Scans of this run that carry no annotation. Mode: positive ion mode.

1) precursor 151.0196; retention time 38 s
{"MZ": [66.0183,67.0192,68.0153,68.9814,69.9844,70.9801,82.0162,83.0121,86.9930,87.9938,88.9892,96.9890,98.9855,100.0250,104.9982,110.0082,111.0111,128.0179,130.0209],
 "I": [30,7,6,100,10,7,16,5,24,4,4,14,3,5,4,45,8,19,3]}

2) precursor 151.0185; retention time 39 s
{"MZ": [66.0189,67.0201,68.0159,68.9817,69.9826,70.9807,82.0132,83.0143,84.0099,86.9912,87.9951,88.9894,96.9882,97.9861,98.9859,100.0234,105.0051,110.0097,111.0084,112.0078,125.0084,128.0195,129.0218,130.0144,146.0241],
 "I": [26,4,2,100,10,6,16,4,2,21,3,3,12,2,1,2,3,48,4,3,1,17,6,4,2]}

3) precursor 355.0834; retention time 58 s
{"MZ": [86.1081,98.0969,117.0340,135.0423,145.0281,146.0295,163.0390,164.0442],
 "I": [3,2,4,6,10,2,100,11]}

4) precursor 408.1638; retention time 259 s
{"MZ": [95.0852,105.0685,109.0636,123.0805,133.0629,151.0748,152.0803,163.0648,168.0803,295.1088],
 "I": [6,20,9,23,14,100,10,6,6,5]}

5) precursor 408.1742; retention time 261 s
{"MZ": [81.0399,105.0686,106.0765,109.0340,123.0785,133.0670,151.0762,152.0782,169.0835],
 "I": [5,18,5,5,27,15,100,9,7]}

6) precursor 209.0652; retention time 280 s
{"MZ": [67.0506,91.0560,95.0138,104.0613,107.0462,115.0563,117.0741,145.0657,156.0515,173.0522,174.0563],
 "I": [13,7,100,7,7,6,13,23,6,11,6]}

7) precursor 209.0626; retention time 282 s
{"MZ": [79.0554,81.0316,91.0535,95.0122,96.0150,115.0516,117.0697,145.0653,146.0711,173.0755],
 "I": [7,4,5,100,4,6,20,14,5,8]}

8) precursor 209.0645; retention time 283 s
{"MZ": [77.0429,91.0525,95.0125,96.0192,108.0947,115.0556,117.0663,119.0867,123.0745,129.0673,145.0644,173.0600],
 "I": [4,12,100,5,3,8,8,5,4,5,13,10]}

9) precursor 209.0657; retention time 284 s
{"MZ": [81.0349,91.0527,95.0121,96.0145,107.0864,108.0890,115.0525,117.0678,119.1045,145.0646,163.0751,173.0568],
 "I": [6,9,100,12,4,4,7,10,4,23,4,7]}

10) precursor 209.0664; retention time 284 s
{"MZ": [91.0554,92.0554,95.0127,96.0160,106.0578,115.0570,117.0700,145.0630,173.0603,174.0831],
 "I": [5,4,100,8,4,7,14,19,7,4]}

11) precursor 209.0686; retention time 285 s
{"MZ": [91.0575,95.0120,96.0144,107.0877,115.0560,117.0700,118.0738,135.0813,145.0653,147.0787,173.0601],
 "I": [11,100,10,5,5,17,8,4,25,4,10]}

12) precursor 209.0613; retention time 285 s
{"MZ": [91.0539,95.0131,96.0168,115.0531,117.0710,135.0784,145.0684,164.0782,173.0589],
 "I": [16,100,5,5,15,6,13,4,5]}

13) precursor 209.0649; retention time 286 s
{"MZ": [91.0560,95.0120,96.0152,103.0722,115.0520,117.0707,129.0684,145.0618,146.0660,173.0677],
 "I": [6,100,11,4,9,17,7,25,4,8]}

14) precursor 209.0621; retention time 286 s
{"MZ": [79.0537,91.0555,92.0585,95.0124,96.0189,115.0556,117.0691,145.0643,147.1180,173.0569],
 "I": [6,11,5,100,9,8,21,14,3,9]}

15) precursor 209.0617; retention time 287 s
{"MZ": [79.0573,91.0557,95.0128,105.0733,115.0563,117.0686,145.0649,147.0784,173.0607],
 "I": [5,6,100,4,8,21,17,4,8]}

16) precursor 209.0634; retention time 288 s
{"MZ": [79.0557,83.0556,91.0565,95.0135,96.0165,107.0890,115.0556,117.0685,118.0725,119.0861,128.0542,129.0733,145.0680,149.1050,173.0598,174.0731],
 "I": [4,3,5,100,5,3,4,12,4,4,3,3,11,3,4,4]}

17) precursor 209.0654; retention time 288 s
{"MZ": [91.0550,95.0129,96.0140,105.0409,107.0855,115.0528,117.0723,119.0893,119.1222,129.0606,135.0940,145.0620,173.0605],
 "I": [9,100,12,3,3,6,9,4,3,3,3,10,12]}

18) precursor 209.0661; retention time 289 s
{"MZ": [79.0512,81.0311,91.0526,95.0121,96.0196,105.0745,115.0542,117.0691,129.0739,145.0653,173.0513,174.0669],
 "I": [3,3,4,100,6,2,5,13,4,19,7,3]}

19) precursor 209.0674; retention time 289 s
{"MZ": [91.0573,95.0133,96.0173,105.0655,115.0530,117.0673,123.1279,129.0583,135.0770,145.0658,146.0641,147.0825,173.0611],
 "I": [4,100,4,3,3,11,2,3,3,17,4,4,7]}

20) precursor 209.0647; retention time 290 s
{"MZ": [91.0539,93.0704,95.0132,96.0168,101.9332,105.0677,115.0560,117.0702,119.0873,129.0725,133.1012,145.0637,146.0720,173.0597],
 "I": [5,3,100,9,3,5,5,16,3,4,3,25,3,10]}

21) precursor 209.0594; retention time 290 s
{"MZ": [81.0342,91.0519,95.0134,96.0173,99.0394,105.0774,115.0513,117.0698,118.0709,119.0855,135.0827,145.0656,173.0583],
 "I": [3,10,100,8,4,3,6,15,4,6,5,18,10]}

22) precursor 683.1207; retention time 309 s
{"MZ": [159.0269,331.0804,332.0798,507.1082],
 "I": [4,100,21,12]}

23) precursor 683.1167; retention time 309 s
{"MZ": [331.0814,332.0845,507.1237,508.1150,509.0916,618.0737],
 "I": [100,18,11,5,5,4]}

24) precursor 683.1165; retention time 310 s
{"MZ": [141.0132,331.0799,332.0821,490.1374,507.1073,507.1847,508.1023],
 "I": [4,100,17,4,12,8,5]}

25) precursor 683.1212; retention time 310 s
{"MZ": [331.0817,332.0917,333.0882,507.1145],
 "I": [100,15,5,8]}

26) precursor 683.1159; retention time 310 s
{"MZ": [331.0816,331.2211,332.0809,333.1003,507.1100],
 "I": [100,4,29,5,12]}

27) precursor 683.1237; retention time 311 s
{"MZ": [331.0813,332.0863,507.1122,508.1170,597.1143,683.1335],
 "I": [100,16,12,4,4,47]}

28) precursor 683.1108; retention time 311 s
{"MZ": [331.0785,331.2458,332.0901,507.1172,508.1052],
 "I": [100,3,21,13,5]}

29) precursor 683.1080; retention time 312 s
{"MZ": [331.0786,332.0875,507.1136,508.1036],
 "I": [100,25,13,4]}

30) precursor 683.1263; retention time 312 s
{"MZ": [181.1309,331.0782,332.0782,507.1198],
 "I": [4,100,23,7]}

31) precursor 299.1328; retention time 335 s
{"MZ": [83.0113,83.0492,84.0578,85.0657,97.0291,123.0450,141.0550,147.1335,155.0665,165.0668,225.0987],
 "I": [6,100,6,11,11,6,8,5,11,5,7]}

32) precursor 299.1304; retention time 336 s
{"MZ": [67.0532,83.0486,84.0539,85.0660,95.0483,97.0281,99.0391,101.0599,113.0643,123.0453,125.0613,137.0576,141.0509,142.0667,147.0363,155.0704,201.0752],
 "I": [4,100,6,11,4,17,4,6,4,6,6,3,5,4,4,7,5]}

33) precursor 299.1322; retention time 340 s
{"MZ": [81.0300,81.0690,83.0489,84.0512,85.0631,93.0733,95.0480,97.0290,97.0625,101.0331,101.0610,107.0857,109.0639,113.0607,123.0449,135.0781,137.0588,141.0544,155.0682,165.0518,183.0629,201.0778],
 "I": [2,3,100,3,19,2,6,9,7,1,2,2,3,6,8,1,4,6,12,2,4,6]}

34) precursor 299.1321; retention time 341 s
{"MZ": [65.0468,81.0337,81.0700,83.0488,84.0527,85.0641,95.0495,97.0295,97.0640,98.0311,99.0451,101.0223,101.0586,107.0835,109.0621,113.0666,123.0422,125.0589,137.0605,141.0539,145.0970,155.0705,159.1356,165.0533,183.0663,201.0811],
 "I": [1,2,4,100,5,19,4,12,7,2,3,1,3,1,1,6,9,2,5,5,1,11,1,3,4,5]}

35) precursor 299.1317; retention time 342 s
{"MZ": [71.0483,79.0565,81.0698,83.0487,84.0528,85.0645,86.0647,93.0671,95.0492,97.0283,97.0639,99.0416,101.0238,101.0605,109.0625,111.0434,113.0589,114.0822,123.0414,125.0219,137.0587,139.0350,141.0247,141.0561,155.0698,165.0551,183.0645,201.0743],
 "I": [1,2,4,100,6,26,1,1,7,11,6,1,2,1,3,1,7,1,9,2,8,2,2,5,13,3,4,3]}

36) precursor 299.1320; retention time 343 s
{"MZ": [79.0511,81.0678,83.0148,83.0486,84.0518,85.0644,93.0703,95.0492,97.0291,97.0635,99.0447,101.0245,101.0605,109.0641,111.0471,113.0578,117.0747,123.0464,137.0584,141.0513,155.0689,165.0552,183.0664,201.0757],
 "I": [3,5,2,100,8,17,1,5,15,3,2,1,2,4,2,6,1,3,6,5,10,2,2,3]}

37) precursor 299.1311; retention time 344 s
{"MZ": [81.0363,81.0713,83.0487,84.0508,85.0639,93.0675,95.0489,96.0519,97.0289,97.0638,99.0439,101.0222,101.0599,109.0629,113.0601,117.0725,121.0634,122.0643,123.0426,125.0237,137.0599,138.0613,141.0552,155.0700,156.0720,165.0590,183.0639,201.0763],
 "I": [1,2,100,6,22,2,6,1,13,6,2,1,2,1,5,1,1,1,5,1,6,1,5,11,1,2,2,3]}

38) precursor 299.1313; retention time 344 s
{"MZ": [71.0478,81.0324,81.0694,83.0490,84.0519,85.0639,86.0685,93.0678,95.0470,97.0300,97.0647,99.0428,101.0217,101.0590,109.0627,113.0589,123.0421,127.0691,137.0600,138.0652,141.0536,155.0703,156.0736,165.0571,183.0617,201.0727],
 "I": [2,1,4,100,7,18,2,1,4,11,8,1,2,2,2,6,8,1,5,1,5,11,1,3,3,4]}

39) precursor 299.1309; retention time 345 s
{"MZ": [67.0542,71.0506,81.0288,81.0701,83.0491,84.0532,85.0636,93.0671,95.0505,97.0289,97.0643,98.0347,99.0443,101.0587,107.0856,109.0663,113.0588,123.0451,137.0605,138.0648,141.0545,155.0714,165.0543,183.0638,201.0769],
 "I": [1,1,1,4,100,5,25,1,6,14,7,1,2,3,1,1,5,5,8,1,4,12,3,4,3]}

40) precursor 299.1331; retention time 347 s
{"MZ": [67.0511,81.0691,83.0489,84.0518,85.0638,86.0670,95.0502,97.0288,97.0652,98.0333,99.0437,101.0254,101.0611,107.0890,109.0628,113.0605,117.0680,119.0476,123.0455,124.0490,137.0592,141.0104,141.0532,155.0706,156.0745,165.0548,183.0647,201.0765],
 "I": [1,3,100,5,25,1,5,13,5,1,2,1,3,1,2,6,1,1,4,1,4,2,4,12,2,2,3,3]}

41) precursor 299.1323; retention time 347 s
{"MZ": [67.0547,69.0699,81.0677,83.0488,84.0536,85.0640,86.0654,95.0475,97.0292,97.0628,99.0425,101.0605,109.0626,113.0594,123.0433,137.0598,141.0523,155.0705,156.0704,165.0538,183.0644,201.0727],
 "I": [1,1,5,100,5,20,2,3,11,4,1,2,1,5,6,4,7,10,1,2,3,3]}

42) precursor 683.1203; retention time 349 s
{"MZ": [331.0814,332.0868,333.0861,507.1042,508.1132],
 "I": [100,14,5,12,5]}

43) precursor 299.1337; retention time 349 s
{"MZ": [79.0563,81.0331,81.0701,83.0490,84.0518,85.0638,86.0663,93.0693,95.0489,97.0285,97.0644,98.0307,99.0505,101.0594,109.0621,113.0597,123.0402,125.0579,137.0580,141.0538,155.0694,156.0726,165.0538,183.0681,201.0785],
 "I": [1,2,3,100,4,18,1,1,6,12,5,1,1,2,2,4,5,1,7,3,8,1,2,4,4]}

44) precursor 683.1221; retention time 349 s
{"MZ": [139.0409,211.1046,331.0812,332.0854,507.1350,573.3925],
 "I": [4,3,100,20,12,4]}

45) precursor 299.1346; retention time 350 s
{"MZ": [79.0544,81.0295,81.0715,83.0491,84.0515,85.0647,91.0546,95.0486,97.0278,97.0637,101.0239,101.0564,109.0642,113.0609,123.0463,125.0247,137.0600,138.0576,141.0545,155.0692,156.0723,165.0561,183.0680,201.0718],
 "I": [1,2,2,100,6,20,1,4,12,6,1,3,2,4,5,1,7,1,4,9,1,1,2,3]}

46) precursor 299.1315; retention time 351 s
{"MZ": [67.0530,71.0517,81.0693,83.0488,84.0532,85.0648,86.0652,93.0697,95.0489,97.0281,97.0647,99.0438,101.0217,101.0589,109.0676,113.0588,123.0442,137.0587,139.1092,141.0533,155.0709,165.0542,183.0688,201.0758],
 "I": [3,1,3,100,8,22,2,1,4,11,6,2,2,3,2,5,7,5,1,3,9,2,3,3]}

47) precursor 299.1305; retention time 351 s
{"MZ": [67.0532,71.0480,81.0305,81.0693,83.0491,84.0538,85.0644,86.0670,91.0546,95.0475,97.0282,97.0646,99.0454,101.0247,101.0583,109.0637,113.0609,123.0451,124.0551,125.0608,137.0598,138.0607,141.0543,155.0707,156.0787,165.0560,183.0677,201.0733],
 "I": [2,2,1,4,100,6,19,2,1,5,13,7,3,3,2,2,4,6,1,1,5,1,6,12,1,2,2,4]}

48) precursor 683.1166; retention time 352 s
{"MZ": [331.0801,332.0870,507.1106],
 "I": [100,31,18]}

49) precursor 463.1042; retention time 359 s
{"MZ": [81.0630,287.0584,287.0900,301.0709,306.2817,313.0743,314.0705,325.0725,339.0844,343.0799,344.0824,353.1003,353.1471,367.0793,367.1370,368.0927,373.0895,379.0760,381.1067,392.0780,397.0881,398.0872,409.0862,410.0857,427.0990,428.1101,445.1087,446.1215],
 "I": [4,5,8,4,4,59,15,10,5,100,13,7,7,41,12,8,5,11,5,4,18,6,24,5,46,11,14,4]}

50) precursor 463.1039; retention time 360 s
{"MZ": [163.0305,287.0559,301.0646,313.0713,314.0786,325.0612,337.1283,341.0657,343.0791,344.0836,345.0774,353.1003,367.0818,368.0881,379.0794,381.0886,391.0748,392.0942,397.0918,398.0887,409.0864,410.0949,410.1289,427.0918,428.0960,428.1914,445.1156,446.1295],
 "I": [4,14,5,74,14,8,4,4,100,21,5,11,49,16,8,12,9,5,22,6,30,6,10,41,15,4,15,7]}

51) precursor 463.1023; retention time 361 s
{"MZ": [287.0522,301.0670,313.0718,314.0726,337.0879,343.0824,344.0830,345.0886,353.1008,354.1026,363.1087,365.1036,367.0777,368.0790,379.0801,381.0895,391.0744,391.1819,392.1675,397.0872,409.0902,410.0921,410.1698,427.1023,428.0959,445.1081,446.1190,447.1128],
 "I": [11,7,75,13,8,100,18,4,9,5,5,4,59,20,8,5,15,7,3,15,42,6,3,37,14,16,6,4]}

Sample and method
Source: Eremophila macgillivrayi
Instrument: micrOTOF-Q II
Sample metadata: phylogenetic clade: h; setting: eremean; material: leaf extract
Study: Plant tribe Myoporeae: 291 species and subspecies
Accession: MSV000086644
